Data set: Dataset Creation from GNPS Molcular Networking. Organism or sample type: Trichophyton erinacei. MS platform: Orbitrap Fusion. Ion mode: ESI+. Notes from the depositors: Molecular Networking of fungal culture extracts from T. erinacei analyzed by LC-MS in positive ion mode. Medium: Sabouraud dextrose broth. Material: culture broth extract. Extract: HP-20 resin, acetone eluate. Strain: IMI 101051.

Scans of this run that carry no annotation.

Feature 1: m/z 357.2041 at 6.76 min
164.111 77
165.131 10
198.089 9
210.174 11
244.131 100
245.087 17
311.159 48
312.143 17

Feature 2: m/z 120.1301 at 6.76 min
65.908 6
93.060 100
103.061 71

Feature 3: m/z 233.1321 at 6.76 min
86.066 11
120.049 25
121.117 4
133.124 6
136.083 4
157.002 4
158.078 4
161.088 11
170.110 13
172.012 5
173.051 100
174.035 16
187.135 9
188.099 27
202.962 22
204.083 11
205.131 7
215.128 18
216.120 4

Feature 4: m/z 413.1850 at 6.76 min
211.039 6
220.064 8
231.096 6
233.997 7
238.119 71
272.073 10
284.065 14
285.234 9
285.912 8
297.082 10
307.048 13
321.096 18
323.128 54
324.161 19
325.306 14
339.152 95
340.107 26
341.376 20
342.108 13
344.406 6
351.837 9
353.145 9
354.205 11
355.269 11
367.159 17
368.190 10
369.111 19
370.411 7
377.137 14
383.034 22
384.233 14
385.187 25
386.114 28
395.141 100
396.238 69
397.184 9

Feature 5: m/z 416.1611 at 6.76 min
166.056 7
251.113 8
256.111 6
271.114 7
272.076 9
273.094 6
276.093 6
297.199 7
299.053 7
301.107 6
306.185 7
308.126 8
315.102 7
327.204 11
333.012 7
341.065 8
343.301 10
344.119 8
349.215 25
350.291 6
356.091 8
359.093 9
368.217 6
369.117 12
370.203 16
371.121 12
372.122 7
373.263 10
379.366 16
380.093 6
387.189 21
388.137 32
391.728 11
397.101 75
398.129 100
399.224 17

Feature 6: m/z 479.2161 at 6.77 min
193.220 3
235.043 4
269.094 5
323.160 12
334.031 3
349.955 4
351.079 11
365.124 7
380.216 16
382.153 10
400.220 3
405.055 4
407.126 3
408.244 30
409.157 4
414.063 4
423.154 5
432.123 6
433.204 5
434.237 11
435.112 5
435.996 4
442.105 6
443.038 3
450.143 10
451.244 100
452.262 21
460.164 23
461.169 57
462.079 35
463.040 7

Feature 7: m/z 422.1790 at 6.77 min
325.169 4
337.117 7
349.124 8
351.154 9
351.967 3
365.187 7
377.122 4
394.187 100
395.251 21
404.170 18
405.119 8

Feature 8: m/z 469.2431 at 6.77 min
226.036 3
243.961 3
259.144 3
270.103 7
287.088 70
288.052 13
297.089 3
341.065 13
341.931 3
352.141 4
353.023 4
353.982 5
355.982 3
380.142 7
381.211 6
394.195 17
395.096 16
398.219 29
399.215 9
400.293 12
401.129 3
412.295 4
421.203 5
422.155 4
424.300 16
425.178 4
426.179 7
433.283 6
450.076 6
451.284 44
452.225 100
453.104 15
454.066 6
458.307 5

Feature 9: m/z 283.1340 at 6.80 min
167.062 3
195.119 3
211.135 23
212.148 4
223.158 10
235.150 16
236.067 6
237.092 4
239.091 100
240.032 17
247.104 21
248.092 5
265.102 23
266.089 5

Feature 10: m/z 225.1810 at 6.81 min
85.010 3
113.938 3
167.055 6
178.992 3
197.145 100
198.016 8
207.101 34
208.227 11
217.000 4
218.034 24
219.089 41
220.230 6
221.097 5

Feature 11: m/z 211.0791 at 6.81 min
167.068 15
169.136 75
170.136 7
193.115 100
194.013 12
205.055 30
206.069 25
207.141 9

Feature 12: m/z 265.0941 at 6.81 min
167.022 23
167.908 5
169.068 23
185.082 12
193.038 6
195.038 21
196.029 4
203.997 3
206.181 7
207.015 4
208.070 6
211.087 25
212.096 5
218.124 6
219.014 8
220.139 13
221.101 7
222.070 58
223.047 100
223.994 10
234.097 4
235.123 55
236.028 57
237.115 44
238.003 11
246.068 6
247.115 49
248.039 9
249.023 6

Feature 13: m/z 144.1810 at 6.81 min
115.017 5
117.037 100
118.021 6
127.145 57
128.094 20

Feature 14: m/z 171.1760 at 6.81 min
118.051 4
142.089 5
144.113 56
145.046 5
154.086 100
155.037 11
156.072 11

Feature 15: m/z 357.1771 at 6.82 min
164.092 67
165.103 11
198.097 10
199.182 3
210.126 7
244.124 100
245.116 17
311.142 51
312.187 16
339.157 3

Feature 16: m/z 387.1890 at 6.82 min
196.082 4
239.193 4
244.057 4
327.257 3
339.187 100
340.144 44
341.250 11
342.183 6
357.127 39
358.151 21
359.224 11
360.256 7
368.257 8
369.158 56
370.137 35

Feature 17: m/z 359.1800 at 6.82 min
136.025 8
142.079 5
148.065 6
150.016 6
164.144 51
165.108 54
166.136 8
168.088 20
194.106 4
198.077 6
199.126 11
202.165 4
210.149 12
211.152 16
236.979 4
244.164 44
245.075 92
246.158 5
255.825 4
269.078 4
274.045 17
287.058 6
288.220 7
291.227 4
299.036 6
302.069 6
312.208 100
315.217 6
317.273 6
324.091 5
329.128 5
330.108 6
331.272 16
340.097 8
341.114 8
342.090 7

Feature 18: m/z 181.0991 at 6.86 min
67.970 5
70.038 7
113.116 100
114.144 4
153.104 66

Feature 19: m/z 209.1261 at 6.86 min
68.006 5
86.063 100
114.120 3
125.109 4
136.080 10
149.088 15
163.011 15
163.981 18
165.132 6
166.078 8
180.143 6
181.090 63
181.900 4
191.120 36
192.036 15

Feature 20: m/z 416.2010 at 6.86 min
171.067 13
242.233 8
246.111 6
270.093 46
271.007 8
313.194 23
341.168 100
342.142 18
398.192 6

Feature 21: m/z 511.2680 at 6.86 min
188.100 6
242.127 3
270.076 4
341.166 7
398.247 6
412.201 7
466.277 6
483.260 100
484.266 21
493.246 13
494.227 7

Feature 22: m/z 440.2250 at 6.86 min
188.129 12
242.133 3
270.058 11
271.087 4
313.047 4
327.105 12
342.070 7
412.194 100
413.178 19
422.392 5

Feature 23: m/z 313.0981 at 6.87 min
103.084 4
109.028 14
110.119 4
111.080 4
120.070 100
121.004 6
124.101 4
129.998 4
138.070 68
139.049 5
166.014 24
175.103 8
187.097 8
201.099 5
203.069 17
222.034 11
228.117 8
229.101 25
230.126 4
239.141 3
240.161 13
257.097 8
267.210 8
268.229 8
285.124 76
286.102 22
295.246 7

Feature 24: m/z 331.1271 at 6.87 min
120.071 11
127.117 7
130.067 19
183.194 9
188.072 5
203.113 6
205.083 12
211.168 17
212.185 10
215.120 8
217.173 5
230.116 20
231.102 6
243.156 18
244.181 7
245.117 12
255.119 9
257.102 21
258.062 11
267.042 8
268.083 8
271.067 13
272.161 6
284.080 6
285.087 33
286.094 34
287.115 8
290.130 15
295.065 5
301.175 28
302.140 12
303.090 100
304.150 33
312.139 10
313.147 67
314.094 29

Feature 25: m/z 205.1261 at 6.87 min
120.107 67
121.109 7
132.072 14
148.115 4
160.099 10
177.096 100
178.121 13
188.101 9

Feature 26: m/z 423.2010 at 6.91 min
279.179 10
357.177 78
358.106 6
387.185 9
405.221 100
406.215 10

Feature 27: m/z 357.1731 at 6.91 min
164.050 86
165.038 9
198.118 7
210.121 13
244.097 100
245.070 14
311.233 45
312.189 12

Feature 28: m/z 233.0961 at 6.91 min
86.046 24
99.908 5
116.050 4
120.037 42
132.968 9
134.046 7
135.993 27
147.110 3
157.966 10
158.940 3
160.898 12
161.977 7
168.975 4
170.202 19
173.138 89
175.178 5
176.132 3
176.856 3
187.152 9
187.966 52
190.176 4
191.995 5
197.240 10
198.106 5
203.174 100
204.016 36
204.889 11
215.124 19
216.182 4
226.233 5

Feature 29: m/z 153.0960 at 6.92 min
69.950 100
86.037 12
97.051 16
97.899 13
99.905 5
111.028 25
112.061 15
124.122 96
125.121 100
126.909 3
134.091 4
135.965 14
145.062 9

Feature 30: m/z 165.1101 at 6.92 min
70.051 25
79.083 6
81.065 6
82.000 6
86.077 6
94.059 5
107.898 8
117.062 5
121.100 14
121.951 4
124.091 17
124.867 5
136.090 98
137.102 100
146.096 7
147.045 65
147.889 12

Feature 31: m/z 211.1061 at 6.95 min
167.073 17
167.873 4
169.024 82
169.960 6
193.091 100
193.971 11
195.144 6
205.031 28
206.115 26
207.108 10

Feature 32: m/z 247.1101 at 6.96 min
206.088 12
218.078 4
219.130 100
220.079 18

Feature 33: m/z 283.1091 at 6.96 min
211.103 23
212.079 3
223.091 10
235.142 16
236.099 5
237.139 3
239.099 100
240.054 19
247.115 23
248.066 4
265.081 23
266.016 5

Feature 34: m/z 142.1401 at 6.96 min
69.031 8
74.049 100
85.930 5

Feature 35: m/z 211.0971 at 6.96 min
167.079 13
169.106 84
170.101 9
182.074 3
183.129 4
193.083 100
193.931 16
195.003 4
205.094 39
206.120 43
207.079 25

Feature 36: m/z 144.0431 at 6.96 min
100.050 11
117.148 100
127.007 33
128.104 40

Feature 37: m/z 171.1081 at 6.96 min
141.988 16
144.034 60
145.089 9
152.122 5
154.042 100
154.999 6
156.204 10

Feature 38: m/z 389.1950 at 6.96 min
246.143 4
247.148 4
341.163 100
342.178 27
353.110 10
354.098 3
371.164 16
372.156 6

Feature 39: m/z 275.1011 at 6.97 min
120.084 14
127.995 14
132.110 6
186.035 7
204.104 98
229.020 8
230.066 46
231.200 12
232.080 100
232.893 4
244.149 4
246.143 29
247.028 19
247.922 14
257.316 10
258.040 42

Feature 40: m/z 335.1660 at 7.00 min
108.909 5
110.030 3
111.063 3
169.134 5
180.009 29
180.800 4
182.116 18
182.953 7
194.158 100
195.158 9
197.107 22
208.090 11
209.118 5
210.145 8
222.118 14
223.056 6
225.133 36
237.056 8
239.121 6
241.069 12
251.111 72
252.091 4
267.062 5
279.076 37
280.035 5
289.061 6
307.184 49
308.088 6
317.136 9
